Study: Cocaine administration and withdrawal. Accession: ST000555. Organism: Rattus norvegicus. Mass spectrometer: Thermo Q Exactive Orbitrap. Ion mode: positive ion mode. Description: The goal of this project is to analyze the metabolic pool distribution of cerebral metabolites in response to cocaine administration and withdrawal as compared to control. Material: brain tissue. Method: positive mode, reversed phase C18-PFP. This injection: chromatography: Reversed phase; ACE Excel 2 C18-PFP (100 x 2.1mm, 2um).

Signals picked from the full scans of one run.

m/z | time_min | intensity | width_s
194.1 | 0.62 | 2.8e5 | 3
213.1 | 0.62 | 4.0e5 | 1
197.2 | 0.62 | 2.0e5 | 1
178.2 | 0.62 | 1.3e5 | 3
175.2 | 0.63 | 6.4e6 | 2
156.2 | 0.63 | 1.3e6 | 4
253.0 | 0.63 | 3.9e5 | 1
128.1 | 0.63 | 2.4e5 | 1
330.0 | 0.63 | 1.2e5 | 2
104.2 | 0.64 | 2.2e7 | 2
266.2 | 0.64 | 2.2e5 | 2
224.1 | 0.64 | 4.3e5 | 2
133.1 | 0.64 | 2.3e5 | 2
340.9 | 0.64 | 1.2e5 | 1
90.1 | 0.65 | 2.5e7 | 2
184.1 | 0.65 | 1.0e6 | 2
178.9 | 0.65 | 6.3e5 | 2
216.1 | 0.65 | 5.3e5 | 2
215.1 | 0.65 | 3.0e5 | 2
134.1 | 0.65 | 2.1e5 | 2
151.1 | 0.65 | 1.6e5 | 2
277.0 | 0.66 | 8.0e5 | 2
162.2 | 0.66 | 4.6e6 | 1
258.2 | 0.66 | 4.1e6 | 2
120.1 | 0.66 | 2.4e6 | 2
270.0 | 0.66 | 4.2e5 | 2
306.9 | 0.66 | 3.0e5 | 2
132.2 | 0.66 | 2.9e5 | 2
294.8 | 0.66 | 1.3e5 | 2
148.1 | 0.67 | 9.9e6 | 2
198.1 | 0.67 | 8.1e5 | 2
334.7 | 0.67 | 5.0e5 | 3
207.9 | 0.67 | 2.5e5 | 2
299.9 | 0.67 | 1.7e5 | 2
291.2 | 0.67 | 1.6e5 | 2
180.0 | 0.67 | 1.4e5 | 2
327.7 | 0.67 | 2.8e5 | 2
334.0 | 0.67 | 1.4e5 | 3
121.2 | 0.68 | 6.5e5 | 2
170.1 | 0.68 | 4.7e5 | 3
252.1 | 0.68 | 4.1e5 | 3
188.0 | 0.68 | 1.6e5 | 3
349.9 | 0.68 | 1.4e5 | 3
166.1 | 0.69 | 1.3e6 | 2
169.2 | 0.69 | 4.1e5 | 3
205.2 | 0.69 | 2.4e5 | 3
248.1 | 0.69 | 1.8e5 | 2
241.0 | 0.69 | 1.3e5 | 2
357.0 | 0.69 | 1.3e5 | 2
286.0 | 0.69 | 1.2e6 | 2
278.9 | 0.69 | 9.0e5 | 2
118.2 | 0.69 | 7.8e5 | 2
285.3 | 0.69 | 4.3e5 | 2
465.7 | 0.69 | 2.3e5 | 2
146.2 | 0.71 | 6.1e5 | 2
99.1 | 0.71 | 4.5e5 | 2
153.0 | 0.71 | 3.2e5 | 2
538.6 | 0.71 | 1.8e5 | 2
222.1 | 0.71 | 1.8e5 | 5
197.0 | 0.71 | 1.3e5 | 3
191.0 | 0.71 | 1.1e6 | 2
440.8 | 0.71 | 1.1e6 | 2
310.1 | 0.71 | 3.1e5 | 2
173.1 | 0.71 | 3.0e5 | 3
282.2 | 0.71 | 3.0e5 | 2
360.0 | 0.71 | 2.6e5 | 5
127.2 | 0.71 | 2.1e5 | 2
782.1 | 0.71 | 1.6e5 | 1
880.5 | 0.71 | 1.6e5 | 2
93.1 | 0.72 | 1.0e7 | 11
111.0 | 0.72 | 1.2e6 | 10
104.2 | 0.72 | 9.6e5 | 2
782.7 | 0.72 | 8.6e5 | 2
684.8 | 0.72 | 7.3e5 | 2
124.9 | 0.72 | 5.1e5 | 15
514.9 | 0.72 | 2.4e5 | 2
325.0 | 0.72 | 2.0e5 | 2
342.8 | 0.72 | 1.5e5 | 2
701.8 | 0.72 | 1.5e5 | 3
175.2 | 0.72 | 1.5e5 | 2
185.0 | 0.73 | 6.6e5 | 4
157.2 | 0.73 | 5.3e5 | 2
203.2 | 0.73 | 5.2e5 | 2
116.1 | 0.74 | 3.3e7 | 2
230.9 | 0.74 | 7.0e5 | 2
207.7 | 0.74 | 4.3e5 | 3
457.9 | 0.74 | 3.3e5 | 2
230.3 | 0.74 | 1.3e5 | 3
190.1 | 0.77 | 1.3e5 | 2
272.0 | 0.78 | 4.4e5 | 3
508.8 | 0.78 | 2.3e5 | 2
352.9 | 0.78 | 2.2e5 | 2
198.1 | 0.79 | 2.5e5 | 3
758.7 | 0.80 | 2.2e5 | 3
175.2 | 0.80 | 9.7e5 | 3
602.8 | 0.80 | 3.7e5 | 5
124.3 | 0.80 | 1.4e5 | 10
504.7 | 0.81 | 4.7e5 | 3
486.8 | 0.81 | 3.7e5 | 3
522.0 | 0.82 | 5.2e5 | 3
176.2 | 0.83 | 7.7e5 | 2
255.1 | 0.84 | 1.7e6 | 2
110.3 | 0.84 | 7.6e5 | 14
150.1 | 0.86 | 1.0e6 | 2
152.1 | 0.87 | 3.3e5 | 3
135.1 | 0.87 | 2.1e5 | 3
228.1 | 0.88 | 3.9e5 | 2
666.8 | 0.89 | 6.0e5 | 2
683.9 | 0.89 | 3.8e5 | 3
764.7 | 0.89 | 1.2e5 | 2
278.1 | 0.90 | 8.8e5 | 3
160.2 | 0.90 | 4.2e5 | 2
219.2 | 0.90 | 1.5e5 | 2
136.1 | 0.91 | 2.3e5 | 2
174.1 | 0.93 | 6.1e5 | 2
784.0 | 0.95 | 7.3e5 | 2
209.8 | 0.95 | 4.4e5 | 3
234.2 | 0.95 | 3.3e5 | 3
207.1 | 0.95 | 1.3e5 | 2
118.1 | 0.96 | 3.4e7 | 3
234.9 | 0.96 | 1.4e6 | 3
146.2 | 0.96 | 8.8e5 | 3
244.1 | 0.96 | 3.5e5 | 2
130.1 | 1.01 | 7.7e5 | 2
217.1 | 1.01 | 2.8e5 | 2
113.1 | 1.02 | 6.2e5 | 2
104.2 | 1.02 | 3.6e5 | 2
847.0 | 1.02 | 1.4e5 | 4
189.1 | 1.02 | 2.3e5 | 3
324.0 | 1.03 | 2.1e5 | 2
828.1 | 1.03 | 1.6e5 | 5
245.1 | 1.03 | 1.3e5 | 2
846.0 | 1.04 | 4.0e5 | 4
828.8 | 1.05 | 7.8e5 | 4
170.1 | 1.07 | 8.5e6 | 2
998.0 | 1.07 | 1.8e5 | 2
91.2 | 1.07 | 2.5e5 | 3
130.2 | 1.07 | 1.9e5 | 2
109.1 | 1.07 | 1.3e5 | 3
185.1 | 1.08 | 2.0e5 | 3
504.6 | 1.08 | 1.9e5 | 3
169.1 | 1.09 | 1.3e6 | 4
336.9 | 1.09 | 4.7e5 | 2
124.1 | 1.09 | 1.2e6 | 2
488.1 | 1.10 | 1.3e5 | 2
153.1 | 1.10 | 2.1e7 | 2
304.8 | 1.10 | 1.8e5 | 2
150.1 | 1.11 | 8.9e6 | 2
198.1 | 1.11 | 9.2e5 | 2
488.6 | 1.11 | 1.5e5 | 3
102.2 | 1.12 | 2.0e5 | 28
990.9 | 1.13 | 4.1e5 | 5
280.1 | 1.13 | 4.0e6 | 2
149.0 | 1.13 | 1.7e6 | 2
166.0 | 1.13 | 8.7e5 | 4
247.2 | 1.13 | 4.4e5 | 2
123.1 | 1.13 | 3.0e5 | 2
131.1 | 1.13 | 1.7e5 | 3
137.1 | 1.14 | 2.0e6 | 2
114.2 | 1.14 | 6.0e5 | 2
230.2 | 1.14 | 1.9e5 | 2
180.4 | 1.14 | 1.4e5 | 4
139.0 | 1.16 | 2.3e5 | 3
282.2 | 1.21 | 1.4e5 | 3
658.4 | 1.22 | 1.4e5 | 4
658.0 | 1.23 | 2.4e5 | 3
666.5 | 1.23 | 1.6e5 | 2
739.2 | 1.24 | 5.0e5 | 2
316.2 | 1.24 | 3.1e5 | 2
747.7 | 1.25 | 2.3e5 | 3
819.9 | 1.25 | 3.1e5 | 3
901.0 | 1.25 | 2.4e5 | 3
828.5 | 1.25 | 1.9e5 | 2
829.2 | 1.25 | 1.8e5 | 3
904.3 | 1.25 | 1.3e5 | 2
202.2 | 1.26 | 2.4e5 | 2
901.7 | 1.26 | 2.1e5 | 2
305.0 | 1.26 | 1.8e5 | 2
153.1 | 1.27 | 1.6e6 | 2
124.2 | 1.27 | 5.9e5 | 3
259.1 | 1.27 | 5.0e5 | 2
982.1 | 1.27 | 1.8e5 | 2
312.1 | 1.28 | 4.1e5 | 3
107.1 | 1.28 | 3.5e5 | 3
139.0 | 1.28 | 3.5e5 | 3
221.1 | 1.28 | 1.4e5 | 2
330.8 | 1.28 | 1.7e5 | 2
332.1 | 1.28 | 1.4e5 | 3
225.1 | 1.29 | 3.0e6 | 2
130.1 | 1.29 | 6.8e5 | 2
241.2 | 1.29 | 2.9e5 | 9
162.0 | 1.29 | 2.3e5 | 2
223.1 | 1.29 | 1.9e5 | 2
353.7 | 1.29 | 1.9e5 | 2
147.0 | 1.30 | 2.0e5 | 2
288.8 | 1.30 | 2.2e5 | 2
233.1 | 1.31 | 3.7e5 | 2
374.2 | 1.32 | 1.7e5 | 2
186.1 | 1.32 | 6.0e6 | 2
429.7 | 1.32 | 8.5e5 | 2
375.0 | 1.32 | 2.2e5 | 2
370.9 | 1.32 | 1.3e5 | 2
182.1 | 1.33 | 1.3e6 | 2
488.7 | 1.33 | 3.5e5 | 2
673.4 | 1.33 | 3.1e5 | 2
190.1 | 1.33 | 1.8e5 | 3
425.7 | 1.33 | 1.8e5 | 2
245.1 | 1.34 | 1.4e6 | 2
118.2 | 1.35 | 6.8e5 | 3
196.1 | 1.36 | 5.3e5 | 2
174.2 | 1.36 | 1.6e5 | 2
119.1 | 1.37 | 4.7e5 | 2
136.1 | 1.37 | 2.4e5 | 2
238.1 | 1.38 | 7.8e5 | 2
151.0 | 1.38 | 1.3e5 | 3
364.8 | 1.38 | 1.5e5 | 2
181.1 | 1.38 | 1.5e5 | 4
386.0 | 1.39 | 2.0e5 | 2
260.2 | 1.40 | 1.9e5 | 2
164.2 | 1.40 | 1.7e5 | 2
96.1 | 1.40 | 1.4e5 | 2
145.2 | 1.40 | 1.4e5 | 18
175.2 | 1.41 | 1.3e5 | 2
135.1 | 1.42 | 1.8e5 | 2
152.1 | 1.42 | 1.7e5 | 2
468.4 | 1.43 | 1.2e5 | 2
268.1 | 1.43 | 1.6e5 | 2
132.1 | 1.44 | 4.4e7 | 2
262.9 | 1.44 | 2.0e6 | 2
86.2 | 1.44 | 2.5e5 | 2
223.9 | 1.44 | 1.2e5 | 3
262.1 | 1.45 | 4.0e5 | 2
538.0 | 1.45 | 2.7e5 | 2
191.9 | 1.45 | 1.6e5 | 2
252.1 | 1.45 | 5.0e5 | 2
276.1 | 1.45 | 1.9e5 | 2
284.0 | 1.47 | 8.1e5 | 2
269.0 | 1.48 | 1.5e6 | 2
551.8 | 1.48 | 5.2e5 | 1
536.2 | 1.48 | 1.4e5 | 3
402.8 | 1.48 | 1.2e6 | 2
536.8 | 1.48 | 1.2e6 | 2
135.1 | 1.49 | 1.9e7 | 2
399.8 | 1.49 | 1.4e6 | 2
399.0 | 1.49 | 2.5e5 | 2
132.2 | 1.50 | 4.1e7 | 3
262.8 | 1.50 | 1.6e6 | 2
265.8 | 1.50 | 1.3e6 | 2
191.9 | 1.50 | 1.8e5 | 3
86.3 | 1.50 | 1.7e5 | 3
262.1 | 1.51 | 3.4e5 | 2
265.2 | 1.51 | 1.8e5 | 3
405.5 | 1.54 | 1.7e5 | 2
159.1 | 1.55 | 3.6e5 | 2
126.1 | 1.56 | 2.8e5 | 2
212.1 | 1.57 | 1.9e5 | 2
294.1 | 1.58 | 3.5e6 | 2
194.2 | 1.58 | 1.6e5 | 2
180.2 | 1.59 | 6.8e5 | 2
288.1 | 1.60 | 2.1e5 | 2
371.1 | 1.61 | 4.6e5 | 2
285.0 | 1.61 | 2.6e5 | 2
456.0 | 1.63 | 1.4e5 | 5
186.1 | 1.63 | 1.2e5 | 18
162.1 | 1.64 | 1.5e5 | 2
183.1 | 1.64 | 1.7e5 | 2
198.1 | 1.66 | 2.7e5 | 2
285.1 | 1.66 | 2.2e5 | 2
96.0 | 1.69 | 2.2e5 | 4
133.1 | 1.71 | 1.6e5 | 3
209.1 | 1.71 | 6.8e6 | 2
416.8 | 1.71 | 1.4e5 | 2
298.0 | 1.72 | 2.1e5 | 2
282.9 | 1.74 | 1.4e5 | 2
290.1 | 1.78 | 1.2e5 | 2
414.0 | 1.82 | 1.2e5 | 2
174.2 | 1.83 | 1.8e7 | 2
173.2 | 1.83 | 8.4e5 | 3
347.0 | 1.83 | 4.5e5 | 2
360.1 | 1.83 | 2.0e5 | 2
346.2 | 1.83 | 1.6e5 | 2
338.9 | 1.84 | 4.9e5 | 2
247.2 | 1.84 | 2.0e5 | 2
166.1 | 1.86 | 4.2e7 | 2
330.9 | 1.86 | 2.0e6 | 2
120.2 | 1.86 | 2.0e5 | 2
225.1 | 1.87 | 1.3e5 | 3
198.1 | 1.87 | 3.3e6 | 2
328.1 | 1.90 | 2.3e6 | 2
360.2 | 1.91 | 1.7e5 | 2
478.9 | 1.91 | 1.3e5 | 2
520.0 | 1.94 | 2.6e5 | 2
343.2 | 1.94 | 1.4e5 | 2
189.1 | 1.94 | 1.3e5 | 2
269.1 | 1.95 | 2.2e5 | 2
133.1 | 1.97 | 1.7e5 | 2
150.1 | 1.97 | 1.4e5 | 2
451.6 | 2.00 | 3.0e5 | 3
601.5 | 2.00 | 1.4e5 | 2
220.1 | 2.00 | 3.7e6 | 2
438.7 | 2.00 | 2.3e5 | 2
602.5 | 2.00 | 1.3e5 | 2
384.1 | 2.01 | 1.2e6 | 2
95.8 | 2.02 | 2.0e5 | 19
358.0 | 2.03 | 1.2e6 | 2
374.9 | 2.03 | 7.1e5 | 2
714.8 | 2.03 | 2.7e5 | 3
316.3 | 2.03 | 1.4e5 | 2
189.2 | 2.05 | 1.9e5 | 2
419.9 | 2.05 | 1.8e5 | 2
212.1 | 2.05 | 1.3e5 | 2
418.1 | 2.06 | 1.7e5 | 3
438.8 | 2.07 | 2.5e5 | 2
186.1 | 2.09 | 1.4e5 | 18
469.4 | 2.10 | 1.0e6 | 2
625.5 | 2.10 | 6.5e5 | 2
375.8 | 2.10 | 2.8e5 | 2
625.0 | 2.11 | 2.0e5 | 2
403.2 | 2.11 | 1.6e5 | 2
357.9 | 2.12 | 1.4e5 | 2
162.1 | 2.12 | 1.4e5 | 2
316.2 | 2.14 | 2.3e5 | 2
227.2 | 2.14 | 1.9e5 | 6
367.1 | 2.16 | 7.1e5 | 2
96.2 | 2.16 | 3.3e5 | 6
210.1 | 2.18 | 1.3e7 | 2
209.2 | 2.18 | 1.4e6 | 3
419.0 | 2.18 | 5.1e5 | 2
405.0 | 2.18 | 2.6e5 | 2
196.1 | 2.18 | 8.1e5 | 2
413.9 | 2.18 | 5.8e5 | 2
399.9 | 2.19 | 4.4e5 | 2
399.2 | 2.19 | 1.3e5 | 2
205.1 | 2.20 | 3.1e7 | 2
408.8 | 2.20 | 2.1e6 | 2
188.2 | 2.20 | 2.1e5 | 2
408.2 | 2.20 | 1.6e5 | 3
816.7 | 2.20 | 1.5e5 | 2
288.2 | 2.20 | 1.5e5 | 2
707.1 | 2.20 | 1.3e5 | 2
471.9 | 2.21 | 2.0e5 | 2
256.0 | 2.22 | 3.7e5 | 2
465.0 | 2.26 | 3.2e5 | 2
316.3 | 2.26 | 1.3e5 | 2
459.6 | 2.28 | 2.9e5 | 3
368.0 | 2.28 | 1.4e5 | 3
612.1 | 2.29 | 1.2e5 | 3
118.2 | 2.30 | 3.0e5 | 163
130.2 | 2.33 | 2.6e6 | 2
225.9 | 2.34 | 1.4e5 | 2
146.2 | 2.37 | 1.3e5 | 2
626.1 | 2.41 | 1.9e5 | 2
114.2 | 2.43 | 3.6e5 | 3
300.1 | 2.44 | 3.9e5 | 3
261.2 | 2.44 | 1.4e5 | 2
160.1 | 2.44 | 1.3e5 | 2
596.1 | 2.46 | 1.5e5 | 2
571.4 | 2.46 | 2.1e5 | 2
440.3 | 2.46 | 2.0e5 | 2
435.9 | 2.48 | 1.2e5 | 2
227.2 | 2.48 | 3.8e5 | 18
469.6 | 2.49 | 4.1e5 | 2
703.6 | 2.49 | 2.5e5 | 2
197.0 | 2.50 | 6.7e5 | 2
198.1 | 2.50 | 2.1e5 | 2
414.1 | 2.52 | 1.2e5 | 3
416.1 | 2.52 | 1.4e6 | 3
598.1 | 2.52 | 1.5e5 | 3
169.2 | 2.53 | 6.9e6 | 2
186.0 | 2.53 | 2.4e6 | 3
170.2 | 2.53 | 1.9e6 | 2
336.7 | 2.53 | 9.8e5 | 2
187.0 | 2.53 | 6.8e5 | 2
358.9 | 2.53 | 3.9e5 | 2
191.2 | 2.53 | 2.0e5 | 2
360.0 | 2.53 | 1.8e5 | 2
168.3 | 2.54 | 1.6e6 | 2
352.8 | 2.54 | 9.1e5 | 2
374.9 | 2.54 | 1.4e5 | 3
351.9 | 2.55 | 3.8e5 | 2
261.2 | 2.55 | 2.5e5 | 2
574.0 | 2.55 | 1.6e5 | 2
390.9 | 2.55 | 1.8e5 | 2
185.1 | 2.56 | 6.4e6 | 3
368.8 | 2.56 | 2.2e6 | 2
201.9 | 2.56 | 1.4e6 | 2
368.0 | 2.56 | 6.4e5 | 2
207.2 | 2.56 | 1.6e5 | 3
605.9 | 2.57 | 1.3e5 | 2
401.8 | 2.59 | 9.1e5 | 3
710.9 | 2.59 | 1.6e5 | 2
194.1 | 2.59 | 1.5e5 | 4
400.9 | 2.60 | 1.3e5 | 4
415.7 | 2.60 | 4.1e5 | 2
415.0 | 2.60 | 1.7e5 | 2
453.8 | 2.60 | 1.3e5 | 2
567.0 | 2.61 | 3.6e5 | 2
357.0 | 2.61 | 3.1e5 | 2
400.0 | 2.62 | 1.6e5 | 4
235.2 | 2.62 | 5.0e5 | 2
